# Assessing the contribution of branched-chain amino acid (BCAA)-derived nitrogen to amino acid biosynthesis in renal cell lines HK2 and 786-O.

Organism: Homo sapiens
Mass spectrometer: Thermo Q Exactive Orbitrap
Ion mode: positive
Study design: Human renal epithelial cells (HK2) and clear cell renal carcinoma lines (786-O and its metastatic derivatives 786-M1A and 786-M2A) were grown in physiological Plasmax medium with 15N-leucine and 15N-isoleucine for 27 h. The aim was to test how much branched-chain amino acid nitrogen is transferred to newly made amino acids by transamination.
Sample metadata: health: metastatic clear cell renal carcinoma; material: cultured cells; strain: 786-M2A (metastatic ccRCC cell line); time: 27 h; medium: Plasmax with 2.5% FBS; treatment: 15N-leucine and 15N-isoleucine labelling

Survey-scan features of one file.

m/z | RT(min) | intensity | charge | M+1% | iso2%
122.081 | 7.18 | 1.6e6 | - | - | -
116.070 | 7.20 | 2.8e7 | 1 | 5 | 1
104.070 | 7.20 | 4.7e6 | - | - | -
170.092 | 7.20 | 2.0e6 | - | - | -
162.137 | 7.20 | 1.6e6 | - | - | -
117.067 | 7.22 | 2.7e6 | 1 | 5 | -
102.091 | 7.22 | 2.2e6 | - | - | -
124.087 | 7.22 | 2.0e6 | - | - | -
162.112 | 7.24 | 1.2e9 | 1 | 8 | 1
83.060 | 7.24 | 2.5e6 | - | - | -
163.109 | 7.28 | 4.6e6 | - | - | -
162.123 | 7.28 | 2.2e6 | - | - | -
101.071 | 7.28 | 1.8e6 | - | - | -
84.044 | 7.28 | 1.5e6 | - | - | -
162.096 | 7.28 | 1.5e6 | - | - | -
162.056 | 7.31 | 2.3e6 | - | - | -
162.119 | 7.33 | 8.1e6 | - | - | -
162.127 | 7.35 | 1.2e6 | - | - | -
171.112 | 7.37 | 4.9e6 | - | - | -
102.091 | 7.39 | 1.6e6 | - | - | -
162.094 | 7.43 | 1.4e6 | - | - | -
124.087 | 7.46 | 2.0e6 | - | - | -
117.067 | 7.48 | 2.0e6 | 1 | 8 | -
146.117 | 7.50 | 2.1e6 | - | - | -
101.071 | 7.50 | 1.6e6 | - | - | -
162.135 | 7.50 | 1.5e6 | - | - | -
84.044 | 7.52 | 1.2e6 | - | - | -
104.070 | 7.58 | 9.0e6 | - | - | -
104.070 | 7.71 | 1.3e7 | 1 | 4 | 1
100.112 | 7.71 | 1.4e6 | - | - | -
124.087 | 7.73 | 1.9e6 | - | - | -
205.067 | 7.80 | 1.3e7 | 1 | 7 | 1
198.088 | 7.80 | 6.0e6 | 1 | 8 | -
114.091 | 7.86 | 2.2e6 | - | - | -
124.087 | 7.86 | 1.9e6 | - | - | -
100.112 | 7.86 | 1.5e6 | - | - | -
83.060 | 7.96 | 2.0e6 | - | - | -
247.057 | 8.05 | 1.9e6 | 1 | 8 | -
124.087 | 8.18 | 1.9e6 | - | - | -
83.060 | 8.18 | 1.9e6 | - | - | -
104.070 | 8.20 | 7.7e6 | - | - | -
116.070 | 8.20 | 2.9e6 | - | - | -
111.116 | 8.20 | 1.4e6 | - | - | -
124.087 | 8.30 | 1.8e6 | - | - | -
101.071 | 8.37 | 1.8e6 | - | - | -
111.116 | 8.37 | 1.2e6 | - | - | -
141.113 | 8.47 | 1.4e6 | - | - | -
128.953 | 8.47 | 1.3e6 | - | - | -
83.060 | 8.49 | 1.9e6 | - | - | -
104.070 | 8.65 | 7.6e6 | - | - | -
262.128 | 8.77 | 2.5e6 | 1 | 13 | -
104.070 | 8.80 | 9.3e6 | - | - | -
100.112 | 8.80 | 1.6e6 | - | - | -
84.044 | 8.80 | 1.3e6 | - | - | -
121.068 | 8.80 | 1.2e6 | - | - | -
120.065 | 8.86 | 2.9e7 | - | - | -
234.076 | 8.86 | 2.4e7 | 1 | 7 | 4
102.055 | 8.86 | 4.4e6 | 1 | 5 | -
216.066 | 8.86 | 2.5e6 | 1 | 8 | -
104.070 | 8.92 | 1.1e7 | - | - | -
194.084 | 8.92 | 8.9e6 | 1 | 7 | 5
212.094 | 8.95 | 5.9e7 | 1 | 7 | 4
190.107 | 8.95 | 4.8e6 | 1 | 9 | -
148.003 | 8.97 | 1.7e6 | - | - | -
349.116 | 8.99 | 3.6e6 | 1 | 5 | -
126.021 | 9.01 | 4.8e7 | 1 | 2 | 5
251.036 | 9.01 | 1.9e6 | 1 | 3 | 10
167.048 | 9.03 | 3.8e6 | 1 | 5 | -
104.070 | 9.05 | 9.2e6 | - | - | -
250.050 | 9.07 | 1.5e6 | - | - | -
102.055 | 9.07 | 1.5e6 | - | - | -
171.112 | 9.09 | 9.5e6 | - | - | -
146.980 | 9.09 | 3.9e6 | - | - | -
132.065 | 9.20 | 1.9e7 | 1 | 6 | 1
111.066 | 9.20 | 2.1e6 | - | - | -
114.066 | 9.29 | 1.3e6 | - | - | -
178.058 | 9.31 | 1.8e6 | - | - | -
132.076 | 9.33 | 1.2e9 | - | - | -
156.076 | 9.33 | 4.2e7 | 1 | 7 | -
110.071 | 9.35 | 5.9e6 | 1 | 7 | -
83.060 | 9.35 | 2.3e6 | - | - | -
132.069 | 9.37 | 3.7e6 | - | - | -
90.055 | 9.39 | 2.9e7 | 1 | 4 | -
101.071 | 9.39 | 2.4e6 | - | - | -
132.081 | 9.41 | 1.4e7 | - | - | -
132.093 | 9.41 | 9.4e6 | - | - | -
104.107 | 9.41 | 4.2e6 | - | - | -
343.163 | 9.41 | 4.0e6 | - | - | -
91.052 | 9.41 | 2.2e6 | - | - | -
154.058 | 9.41 | 2.1e6 | - | - | -
132.097 | 9.41 | 1.9e6 | - | - | -
90.055 | 9.43 | 2.5e7 | 1 | 5 | -
132.072 | 9.43 | 1.5e7 | - | - | -
132.060 | 9.43 | 1.2e7 | - | - | -
132.083 | 9.43 | 4.6e6 | - | - | -
132.117 | 9.43 | 3.9e6 | - | - | -
132.095 | 9.43 | 3.0e6 | - | - | -
325.152 | 9.43 | 1.5e6 | - | - | -
263.145 | 9.46 | 1.3e7 | 1 | 12 | -
114.066 | 9.46 | 6.6e6 | - | - | -
132.076 | 9.48 | 2.1e9 | 1 | 4 | -
133.073 | 9.48 | 2.3e7 | 1 | 4 | -
411.160 | 9.48 | 4.2e6 | - | - | -
285.127 | 9.48 | 1.4e6 | - | - | -
136.047 | 9.48 | 1.3e6 | - | - | -
542.229 | 9.50 | 2.3e6 | 1 | 12 | -
132.100 | 9.52 | 1.4e6 | - | - | -
389.178 | 9.54 | 2.3e7 | 1 | 13 | 2
132.080 | 9.54 | 1.0e7 | - | - | -
668.261 | 9.54 | 4.7e6 | 1 | 33 | -
132.034 | 9.54 | 4.6e6 | - | - | -
258.149 | 9.56 | 2.4e6 | - | - | -
283.109 | 9.56 | 2.1e6 | - | - | -
290.133 | 9.58 | 3.7e6 | 1 | 8 | -
132.087 | 9.58 | 2.6e6 | - | - | -
258.155 | 9.58 | 2.5e6 | - | - | -
132.120 | 9.58 | 2.1e6 | - | - | -
261.603 | 9.58 | 1.8e6 | - | - | -
553.166 | 9.58 | 1.4e6 | - | - | -
258.139 | 9.58 | 1.2e6 | - | - | -
104.107 | 9.60 | 1.1e7 | - | - | -
515.211 | 9.60 | 8.4e6 | 1 | 18 | 4
132.062 | 9.60 | 6.1e6 | - | - | -
133.082 | 9.60 | 1.7e6 | - | - | -
665.743 | 9.60 | 1.2e6 | 2 | 76 | -
262.101 | 9.62 | 7.0e6 | 2 | 20 | -
124.998 | 9.62 | 1.7e6 | - | - | -
258.109 | 9.64 | 1.2e9 | 1 | 9 | 1
537.193 | 9.64 | 5.7e7 | 1 | 19 | 4
284.105 | 9.64 | 8.4e6 | 1 | 11 | -
259.106 | 9.64 | 4.4e6 | - | - | -
361.086 | 9.64 | 3.7e6 | - | - | -
362.082 | 9.66 | 1.5e7 | 1 | 12 | 2
336.086 | 9.66 | 3.0e6 | - | - | -
184.073 | 9.66 | 2.3e6 | - | - | -
537.695 | 9.66 | 1.3e6 | - | - | -
258.098 | 9.68 | 7.0e6 | - | - | -
258.066 | 9.68 | 3.4e6 | - | - | -
258.091 | 9.68 | 3.3e6 | - | - | -
132.036 | 9.68 | 1.4e6 | - | - | -
258.083 | 9.68 | 1.3e6 | - | - | -
748.279 | 9.68 | 1.2e6 | - | - | -
296.064 | 9.70 | 2.3e6 | - | - | -
129.066 | 9.73 | 2.0e6 | - | - | -
258.131 | 9.73 | 1.6e6 | - | - | -
110.027 | 9.73 | 1.3e6 | - | - | -
280.091 | 9.75 | 6.2e7 | 1 | 9 | -
491.178 | 9.75 | 5.9e6 | 1 | 14 | -
469.196 | 9.75 | 1.2e6 | - | - | -
258.063 | 9.77 | 1.5e6 | - | - | -
349.116 | 9.83 | 2.3e6 | - | - | -
132.072 | 9.83 | 2.1e6 | - | - | -
156.076 | 9.89 | 5.4e7 | 1 | 6 | 1
110.071 | 9.89 | 7.8e6 | - | - | -
130.050 | 9.89 | 7.7e6 | - | - | -
104.070 | 9.89 | 7.2e6 | - | - | -
100.112 | 9.91 | 2.5e6 | - | - | -
84.044 | 9.91 | 1.6e6 | - | - | -
114.091 | 9.95 | 2.2e6 | - | - | -
178.058 | 9.95 | 1.5e6 | - | - | -
100.112 | 9.98 | 2.5e6 | - | - | -
101.071 | 10.00 | 3.0e6 | - | - | -
130.050 | 10.04 | 1.3e8 | 1 | 5 | 1
110.071 | 10.06 | 5.9e6 | - | - | -
169.058 | 10.08 | 1.1e7 | 1 | 5 | -
216.066 | 10.08 | 1.3e6 | - | - | -
147.076 | 10.10 | 1.8e8 | 1 | 0 | 1
148.079 | 10.10 | 1.0e7 | 1 | 2 | -
171.076 | 10.10 | 8.3e6 | 1 | 9 | -
84.044 | 10.10 | 4.3e6 | 1 | 5 | -
148.073 | 10.10 | 1.5e6 | - | - | -
133.060 | 10.14 | 2.2e6 | - | - | -
124.087 | 10.14 | 1.6e6 | - | - | -
90.055 | 10.21 | 6.9e6 | - | - | -
405.208 | 10.23 | 1.2e6 | 1 | 17 | -
133.060 | 10.27 | 1.6e6 | - | - | -
104.070 | 10.29 | 1.4e7 | - | - | -
90.055 | 10.31 | 1.1e7 | 1 | 3 | -
110.071 | 10.31 | 2.7e6 | - | - | -
101.071 | 10.31 | 1.8e6 | - | - | -
87.044 | 10.33 | 1.2e6 | - | - | -
100.112 | 10.35 | 2.6e6 | - | - | -
133.080 | 10.35 | 2.0e6 | - | - | -
104.070 | 10.37 | 1.7e7 | 1 | 5 | -
111.066 | 10.37 | 1.6e6 | 1 | 5 | -
111.116 | 10.37 | 1.4e6 | 1 | 10 | -
118.086 | 10.37 | 1.2e6 | 1 | 15 | -
234.076 | 10.39 | 1.4e7 | 1 | 7 | 5
86.060 | 10.39 | 1.5e6 | - | - | -
445.163 | 10.39 | 1.3e6 | - | - | -
250.050 | 10.41 | 2.0e6 | 1 | 12 | 9
131.046 | 10.44 | 2.3e6 | - | - | -
541.159 | 10.44 | 1.4e6 | 1 | 41 | 12
162.112 | 10.46 | 2.1e7 | - | - | -
116.070 | 10.46 | 1.2e7 | - | - | -
259.112 | 10.46 | 8.8e6 | - | - | -
118.086 | 10.46 | 5.7e6 | - | - | -
84.044 | 10.48 | 7.2e6 | - | - | -
519.177 | 10.50 | 4.4e6 | 1 | 35 | 17
170.057 | 10.50 | 2.9e6 | - | - | -
